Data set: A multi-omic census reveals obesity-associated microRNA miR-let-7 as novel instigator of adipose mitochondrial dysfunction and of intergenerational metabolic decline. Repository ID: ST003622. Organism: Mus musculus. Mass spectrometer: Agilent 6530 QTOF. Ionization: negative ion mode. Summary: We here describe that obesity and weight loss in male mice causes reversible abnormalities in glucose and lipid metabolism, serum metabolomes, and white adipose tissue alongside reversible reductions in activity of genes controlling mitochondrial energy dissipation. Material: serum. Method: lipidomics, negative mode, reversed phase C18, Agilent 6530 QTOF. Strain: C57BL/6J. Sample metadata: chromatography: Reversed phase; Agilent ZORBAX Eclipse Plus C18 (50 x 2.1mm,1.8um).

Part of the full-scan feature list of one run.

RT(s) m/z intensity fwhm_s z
826 1020.004 1.2e3 6 -
827 308.000 2.4e3 110 -
827 253.032 1.9e3 5 -
827 827.032 1.3e3 4 -
827 353.210 1.2e3 31 -
827 374.996 1.2e3 7 -
827 498.020 1.1e3 23 -
827 1029.019 1.1e3 5 -
828 775.009 1.8e3 50 -
828 1012.988 1.4e3 11 -
828 356.967 1.4e3 20 -
828 337.233 1.2e3 12 -
828 1079.010 1.1e3 31 -
828 657.021 1.1e3 13 -
828 139.012 1.4e3 4 -
828 483.133 1.1e3 15 -
828 875.013 1.1e3 21 -
829 270.092 1.5e3 21 -
829 212.100 1.3e3 8 -
829 486.991 1.3e3 14 -
829 422.997 1.2e3 5 -
829 529.007 2.6e3 6 -
829 225.025 2.4e3 43 -
829 895.015 1.7e3 50 -
829 676.985 1.1e3 19 -
830 179.062 1.3e3 4 -
830 624.976 1.1e3 17 -
830 283.035 2.7e3 5 -
830 101.018 1.8e3 4 -
831 253.035 1.6e3 3 -
831 309.175 1.3e3 8 -
831 739.013 1.1e3 14 -
831 523.330 1.1e3 62 -
831 478.996 1.1e3 15 -
831 240.979 3.0e3 43 -
831 422.128 1.4e3 4 -
831 465.015 1.3e3 54 -
831 569.002 1.3e3 6 -
832 159.077 2.9e3 5 -
832 311.167 1.8e3 69 -
832 341.107 1.7e3 5 -
832 774.003 1.2e3 18 -
832 144.992 1.1e3 6 -
832 531.020 1.3e3 8 -
833 446.982 3.0e3 18 -
833 253.033 1.9e3 8 -
833 551.215 3.0e3 7 -
833 449.021 1.7e3 24 -
833 930.991 1.3e3 10 -
834 100.998 2.3e3 5 -
834 241.097 1.4e3 4 -
834 174.004 1.3e3 17 -
834 212.098 1.4e3 22 -
834 715.325 1.1e3 5 -
835 613.008 1.8e3 6 -
835 282.255 1.2e3 5 -
835 270.088 1.1e3 9 -
835 225.997 2.3e3 71 -
835 139.007 1.2e3 4 -
835 370.007 1.2e3 3 -
836 529.001 2.7e3 3 -
836 523.001 2.4e3 61 -
836 221.005 1.2e3 11 -
836 1176.990 1.3e3 14 -
836 478.991 1.3e3 33 -
836 486.994 1.1e3 7 -
836 875.018 1.1e3 7 -
837 656.886 1.4e3 26 -
837 286.184 1.3e3 19 -
837 94.983 1.3e3 17 -
837 221.001 1.1e3 10 -
837 169.062 1.3e3 19 -
837 538.030 1.1e3 2 -
837 1167.028 1.1e3 28 -
837 322.993 1.1e3 2 -
837 499.038 2.5e3 187 -
837 341.108 1.6e3 8 -
837 732.990 1.4e3 4 -
837 457.000 1.4e3 35 -
837 327.112 1.2e3 18 -
838 102.933 1.2e3 10 -
838 958.984 1.2e3 37 -
838 445.989 1.5e3 34 -
838 370.014 1.2e3 5 -
839 283.037 2.6e3 3 -
839 531.014 1.4e3 11 -
839 269.240 1.1e3 4 -
839 181.068 1.1e3 4 -
839 394.981 1.2e3 17 -
840 693.004 2.8e3 78 -
840 977.016 1.5e3 27 -
840 241.093 1.4e3 13 -
840 325.186 1.3e3 18 -
840 547.019 1.3e3 69 -
840 732.020 1.2e3 13 -
840 594.976 1.2e3 10 -
841 142.118 1.5e3 6 -
841 382.131 1.3e3 12 -
841 423.124 1.3e3 11 -
841 174.003 1.2e3 11 -
841 363.252 1.2e3 11 -
841 875.007 1.1e3 7 -
841 1038.024 1.1e3 30 -
841 253.031 1.9e3 10 -
842 311.163 1.4e3 5 -
842 370.012 1.3e3 11 -
842 422.989 1.2e3 5 -
842 487.309 1.6e3 4 -
842 997.013 1.4e3 94 -
842 353.211 1.2e3 9 -
842 155.080 1.2e3 2 -
842 309.177 1.1e3 6 -
843 337.235 1.1e3 4 -
843 529.002 3.0e3 6 -
843 101.001 2.6e3 5 -
844 151.001 1.4e3 8 -
844 400.146 1.1e3 53 -
844 203.102 1.3e3 33 -
844 202.031 1.1e3 4 -
844 620.024 1.1e3 3 -
844 219.007 1.1e3 9 -
844 1141.017 1.1e3 11 -
844 882.022 1.1e3 25 -
845 486.987 1.5e3 12 -
845 777.019 1.6e3 17 -
845 415.307 1.2e3 11 -
845 363.135 1.1e3 19 -
846 356.970 1.1e3 12 -
846 423.118 1.5e3 5 -
846 963.044 1.1e3 4 -
847 100.999 2.3e3 6 -
847 319.230 1.9e3 17 -
847 253.035 1.8e3 5 -
847 422.994 1.2e3 16 -
847 693.011 2.1e3 5 -
848 238.998 1.5e3 3 -
848 422.126 1.4e3 5 -
848 1045.018 1.2e3 18 -
848 367.029 1.1e3 10 -
848 594.980 1.1e3 10 -
848 363.247 1.1e3 5 -
848 676.987 1.2e3 8 -
849 551.216 3.1e3 6 -
849 528.986 2.5e3 8 -
849 101.017 1.8e3 8 -
849 155.030 1.7e3 39 -
849 404.994 1.1e3 27 -
849 155.032 1.5e3 4 -
849 179.062 1.3e3 6 -
849 676.028 1.1e3 8 -
850 827.034 1.2e3 24 -
850 195.083 1.4e3 3 -
850 353.212 1.3e3 3 -
851 792.861 2.2e3 4 -
851 301.008 1.6e3 30 -
851 356.966 1.3e3 9 -
851 384.934 1.2e3 4 -
851 233.028 1.2e3 3 -
851 928.835 1.1e3 3 -
851 984.003 1.1e3 5 -
851 527.987 1.2e3 3 -
851 1040.030 1.1e3 4 -
852 1044.048 1.4e3 43 -
852 958.997 1.1e3 5 -
852 322.987 1.1e3 8 -
852 241.095 1.5e3 10 -
852 382.135 1.2e3 11 -
853 217.121 1.4e3 4 -
853 370.009 1.4e3 2 -
853 486.992 1.3e3 23 -
853 529.005 2.5e3 4 -
854 449.026 1.7e3 17 -
854 702.028 1.4e3 34 -
854 531.016 1.3e3 5 -
854 239.001 1.3e3 12 -
854 146.970 1.3e3 20 -
854 170.010 1.2e3 15 -
855 225.997 2.4e3 15 -
855 289.022 1.5e3 6 -
855 404.988 1.1e3 2 -
855 221.003 1.1e3 10 -
855 370.018 1.4e3 2 -
855 169.063 1.3e3 6 -
855 303.003 1.2e3 12 -
856 359.186 1.3e3 15 -
856 101.003 2.5e3 7 -
856 933.004 1.2e3 45 -
857 301.005 1.6e3 7 -
857 212.100 1.2e3 9 -
857 179.060 1.2e3 5 -
857 758.031 1.2e3 19 -
857 384.935 1.2e3 6 -
858 529.009 2.5e3 6 -
858 319.233 1.7e3 5 -
858 241.097 1.4e3 9 -
858 373.204 1.3e3 5 -
858 467.009 1.2e3 22 -
858 202.033 1.1e3 12 -
859 183.081 1.2e3 5 -
859 827.041 1.1e3 4 -
860 253.032 1.9e3 9 -
860 198.044 1.3e3 9 -
860 363.987 1.2e3 30 -
860 195.086 1.1e3 3 -
860 337.233 1.1e3 9 -
861 523.332 1.4e3 11 -
861 529.032 2.2e3 3 -
861 142.118 1.4e3 18 -
861 1045.023 1.2e3 11 -
862 101.017 1.8e3 7 -
862 445.988 1.4e3 6 -
862 353.206 1.1e3 6 -
862 241.094 1.5e3 4 -
862 170.015 1.3e3 5 -
862 327.111 1.1e3 6 -
862 381.165 1.1e3 4 -
863 358.996 2.6e3 66 -
863 217.121 1.4e3 5 -
863 303.000 1.3e3 5 -
863 468.304 1.1e3 23 -
863 311.166 1.6e3 10 -
863 301.012 1.3e3 5 -
864 620.030 1.5e3 18 -
864 1038.022 1.2e3 11 -
864 1289.047 1.2e3 42 -
865 102.935 1.3e3 29 -
865 827.038 1.2e3 2 -
865 361.123 1.2e3 5 -
866 448.034 1.3e3 5 -
866 179.064 1.2e3 6 -
867 382.134 1.4e3 15 -
